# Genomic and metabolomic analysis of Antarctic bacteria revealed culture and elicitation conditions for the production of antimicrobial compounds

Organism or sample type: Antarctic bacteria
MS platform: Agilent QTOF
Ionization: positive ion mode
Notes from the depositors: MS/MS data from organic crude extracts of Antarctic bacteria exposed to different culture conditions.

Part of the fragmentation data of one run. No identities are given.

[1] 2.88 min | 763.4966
m/z	intensité
763.5018	100

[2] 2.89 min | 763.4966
m/z	intensité
763.5020	100
763.6945	1

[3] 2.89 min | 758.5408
m/z	intensité
758.5453	100
709.4878	4
691.4822	2
710.4919	2
481.3496	1
673.4646	1
482.3517	1
169.1266	1
265.1855	1
674.4782	1

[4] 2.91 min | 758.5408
m/z	intensité
758.5356	100
691.4635	15
709.4583	13
710.4879	9
709.4852	9
107.0857	9
693.6434	9
489.1750	8
369.2588	7
418.8960	5

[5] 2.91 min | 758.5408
m/z	intensité
758.5328	100
709.4815	53
710.4901	36
709.5206	23
185.1144	21
692.4767	21
691.4695	20
467.3358	20
380.2757	17
427.2985	16

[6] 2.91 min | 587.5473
m/z	intensité
587.5460	100
545.9268	1

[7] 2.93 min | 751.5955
m/z	intensité
751.5985	100
471.2829	2
502.3660	1
419.3193	1
675.5642	1
725.0880	1
746.9006	1
709.6038	1
687.4249	1
388.3100	1

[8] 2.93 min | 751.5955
m/z	intensité
751.5983	100
362.2595	16
733.5729	14
502.3667	13
390.2933	7
274.2043	7
553.4324	7
235.1724	6
462.3753	4
554.4387	4

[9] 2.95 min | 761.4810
m/z	intensité
761.4836	100
501.3345	1

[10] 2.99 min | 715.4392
m/z	intensité
715.4427	100
697.4171	1
499.1708	1
542.8627	1

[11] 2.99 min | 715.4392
m/z	intensité
715.4444	100
57.0319	2
469.2985	1
284.1111	1
577.3430	1
683.3906	1

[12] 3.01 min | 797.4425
m/z	intensité
797.4453	100
559.3481	1
613.1068	1
712.9412	1
721.7699	1
196.0924	1
